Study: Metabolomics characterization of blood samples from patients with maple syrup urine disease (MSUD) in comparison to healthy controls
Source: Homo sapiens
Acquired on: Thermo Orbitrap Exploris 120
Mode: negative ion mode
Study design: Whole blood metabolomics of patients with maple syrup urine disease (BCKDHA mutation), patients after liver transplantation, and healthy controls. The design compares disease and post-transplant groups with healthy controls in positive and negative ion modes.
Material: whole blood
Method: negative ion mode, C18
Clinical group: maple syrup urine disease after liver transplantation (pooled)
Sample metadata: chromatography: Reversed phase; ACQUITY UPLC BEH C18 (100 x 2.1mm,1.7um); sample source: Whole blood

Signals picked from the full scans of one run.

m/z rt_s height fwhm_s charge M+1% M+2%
808.5129 216 8.9e4 12 1 54 -
508.3497 216 5.9e4 10 - - -
143.9914 217 1.4e5 12 - - -
599.5007 217 1.3e5 6 1 36 -
719.5339 217 6.1e4 5 - - -
668.4565 217 5.7e4 4 - - -
388.2926 217 5.7e4 4 - - -
115.0208 217 2.2e5 5 - - -
161.0627 217 1.5e5 19 - - -
361.2575 217 8.8e4 4 - - -
176.0420 217 7.3e4 3 - - -
158.0314 217 5.6e4 4 - - -
128.9497 218 1.8e5 18 - - -
205.0140 218 1.0e5 3 - - -
116.9345 218 5.6e4 20 - - -
861.5448 218 5.1e4 5 - - -
165.0383 218 2.1e5 1 - - -
177.0383 218 1.2e5 4 - - -
114.9493 218 8.4e4 3 - - -
204.0176 218 6.8e4 3 - - -
114.0244 218 5.7e4 7 - - -
158.0122 218 5.0e4 3 - - -
133.0314 218 3.0e5 4 - - -
161.9136 218 2.6e5 4 - - -
151.0227 218 1.3e5 4 - - -
164.0419 218 1.0e5 2 - - -
230.8694 218 7.2e4 4 - - -
132.0350 218 7.0e4 4 - - -
174.9512 218 5.2e5 11 - - -
201.0420 218 2.5e5 3 - - -
246.0453 218 2.3e5 3 - - -
216.0540 218 1.4e5 2 - - -
156.9447 218 1.0e5 3 - - -
179.0147 218 9.5e4 4 - - -
191.0347 218 7.3e4 4 - - -
147.9465 218 6.8e4 11 - - -
173.0243 218 6.0e4 4 - - -
119.0329 219 4.2e5 5 - - -
277.0501 219 2.8e5 3 - - -
191.0711 219 2.7e5 3 - - -
194.0304 219 2.2e5 4 - - -
247.0417 219 2.2e5 3 - - -
177.0163 219 1.5e5 3 - - -
173.9548 219 1.2e5 4 - - -
320.0608 219 1.0e5 3 - - -
193.0340 219 7.8e4 3 - - -
220.0353 219 7.7e4 4 - - -
221.0316 219 7.5e4 4 - - -
87.0088 219 7.4e4 5 - - -
264.0425 219 6.6e4 3 - - -
175.9513 219 5.6e4 5 - - -
230.9388 219 5.2e4 3 - - -
306.0452 219 5.2e5 3 - - -
216.0384 219 4.7e5 3 - - -
260.0454 219 4.7e5 3 - - -
276.0538 219 4.1e5 3 - - -
204.9425 219 4.1e5 24 - - -
305.0488 219 3.9e5 3 - - -
307.0415 219 3.4e5 2 - - -
177.0555 219 2.8e5 4 - - -
275.0575 219 2.6e5 3 - - -
190.0748 219 2.5e5 3 - - -
195.0268 219 2.3e5 4 - - -
118.0365 219 1.9e5 6 - - -
142.9249 219 1.8e5 14 - - -
176.0199 219 1.6e5 4 - - -
205.0503 219 1.2e5 3 - - -
259.0491 219 1.1e5 3 - - -
274.0610 219 1.1e5 2 - - -
192.0347 219 1.0e5 5 - - -
204.0540 219 9.2e4 4 - - -
230.0541 219 8.6e4 5 - - -
319.0645 219 7.9e4 2 - - -
189.0191 219 7.8e4 3 - - -
107.0214 219 7.8e4 5 - - -
150.0263 219 7.5e4 3 - - -
321.0571 219 7.2e4 2 - - -
288.0345 219 6.9e4 2 - - -
189.0785 219 5.7e4 2 - - -
99.9257 219 5.3e4 8 - - -
233.0430 219 4.4e5 6 - - -
103.0245 219 3.2e5 6 - - -
231.0504 219 2.8e5 6 - - -
304.0524 219 1.7e5 3 - - -
244.9545 219 9.7e4 3 - - -
114.9363 219 9.4e4 4 - - -
245.0489 219 8.9e4 3 - - -
178.0183 219 7.2e4 4 - - -
158.0486 219 6.7e4 3 - - -
215.0420 219 6.6e4 3 - - -
132.9235 219 5.5e4 4 - - -
220.0268 219 5.4e5 3 - - -
232.0467 219 5.3e5 6 - - -
165.0384 219 2.3e5 4 - - -
145.0293 219 1.6e5 4 - - -
524.2996 219 1.3e5 4 1 27 -
193.0309 219 1.1e5 5 - - -
144.0330 219 1.1e5 5 - - -
234.0424 219 1.1e5 4 - - -
150.0235 219 8.7e4 8 - - -
238.0374 219 8.1e4 3 - - -
235.0387 219 6.8e4 5 - - -
152.9863 219 6.3e4 5 - - -
209.0424 219 5.6e4 6 - - -
610.2466 219 5.5e4 2 - - -
205.9424 219 5.3e4 22 - - -
203.9461 220 2.2e5 23 - - -
264.0338 220 1.4e5 3 - - -
164.0420 220 1.2e5 4 - - -
282.8556 220 1.1e5 2 - - -
265.0301 220 1.0e5 3 - - -
121.0314 220 8.1e4 8 - - -
243.9581 220 6.9e4 4 - - -
364.8586 220 6.1e4 2 - - -
188.0227 220 5.0e4 4 - - -
342.8766 220 5.0e4 4 - - -
221.0232 220 4.0e5 4 - - -
260.8736 220 3.4e5 4 - - -
176.0591 220 2.0e5 4 - - -
151.0199 220 1.4e5 8 - - -
589.7868 220 9.8e4 4 2 85 -
609.2476 220 8.6e4 3 2 98 -
162.9339 220 7.7e4 9 - - -
456.2390 220 7.6e4 5 2 60 -
182.9969 220 6.2e4 4 - - -
276.8475 220 6.0e4 4 - - -
78.9189 220 6.7e5 8 - - -
581.2876 220 3.4e5 4 2 60 -
117.0194 220 1.6e5 5 - - -
597.2825 220 1.0e5 2 2 63 -
595.3034 220 7.7e4 3 2 81 -
593.2875 220 5.9e4 2 2 51 -
594.2954 220 5.7e4 3 2 65 -
208.0461 220 5.6e4 7 - - -
610.2904 220 5.1e4 3 2 68 -
470.7563 220 5.1e4 2 - - -
603.3007 220 5.0e4 4 - - -
358.8410 221 1.3e5 2 - - -
306.0766 221 1.2e5 4 - - -
380.8230 221 9.6e4 2 - - -
196.8854 221 6.7e4 3 - - -
152.0192 221 5.3e4 7 - - -
378.2415 221 4.5e5 4 1 19 -
482.2546 221 3.1e5 4 2 52 -
380.2572 221 2.2e5 4 1 21 -
589.2851 221 1.4e5 4 1 59 -
468.2389 221 8.8e4 4 2 55 -
402.8049 221 5.6e4 2 - - -
194.9275 221 1.1e5 2 - - -
492.2198 221 7.0e4 3 2 42 -
181.9377 221 6.9e4 4 - - -
216.9094 221 2.2e5 2 - - -
243.0874 221 7.2e4 2 - - -
200.9451 222 1.9e5 4 - - -
147.0299 222 8.2e4 4 - - -
376.2258 222 5.8e4 5 - - -
132.0302 222 5.2e4 5 - - -
174.0242 222 6.8e5 6 - - -
218.0141 222 3.2e5 5 - - -
217.0177 222 1.2e5 5 - - -
282.9483 222 1.1e5 4 - - -
207.0468 222 7.4e4 6 - - -
133.0143 222 6.4e4 6 - - -
153.0155 222 6.4e4 7 - - -
175.0206 222 6.6e5 6 - - -
219.0104 222 3.5e5 5 - - -
188.0399 222 2.6e5 6 1 20 -
189.0363 222 2.6e5 6 - - -
173.0279 222 2.6e5 6 - - -
262.0210 222 1.0e5 5 - - -
187.0436 222 9.0e4 6 - - -
233.0261 222 8.9e4 6 - - -
318.8582 222 8.4e4 3 - - -
206.0504 222 6.8e4 6 - - -
263.0174 222 6.8e4 5 - - -
114.9363 222 6.6e4 2 - - -
232.0297 222 8.7e4 6 - - -
522.2379 222 6.9e4 4 2 51 -
103.0037 223 9.0e4 6 - - -
202.9984 223 6.7e5 5 1 2 14
202.0020 223 4.8e5 5 1 3 14
246.0089 223 1.4e5 5 - - -
247.0053 223 1.3e5 5 - - -
201.0057 223 1.2e5 6 - - -
177.0020 223 6.9e4 5 - - -
217.0140 223 1.3e5 5 - - -
245.0126 223 5.3e4 4 - - -
216.0177 224 9.1e4 5 - - -
88.9880 224 4.3e5 6 - - -
131.0136 225 2.3e5 12 - - -
144.0330 225 7.4e4 2 - - -
345.0156 225 6.9e4 13 - - -
113.0220 225 5.8e4 10 - - -
202.9813 225 5.0e4 6 - - -
218.9933 226 4.0e5 7 - - -
217.9969 226 3.1e5 7 - - -
200.8589 226 2.9e5 11 - - -
233.0089 226 1.2e5 6 - - -
262.9552 226 5.3e4 11 - - -
232.0126 226 8.2e4 6 - - -
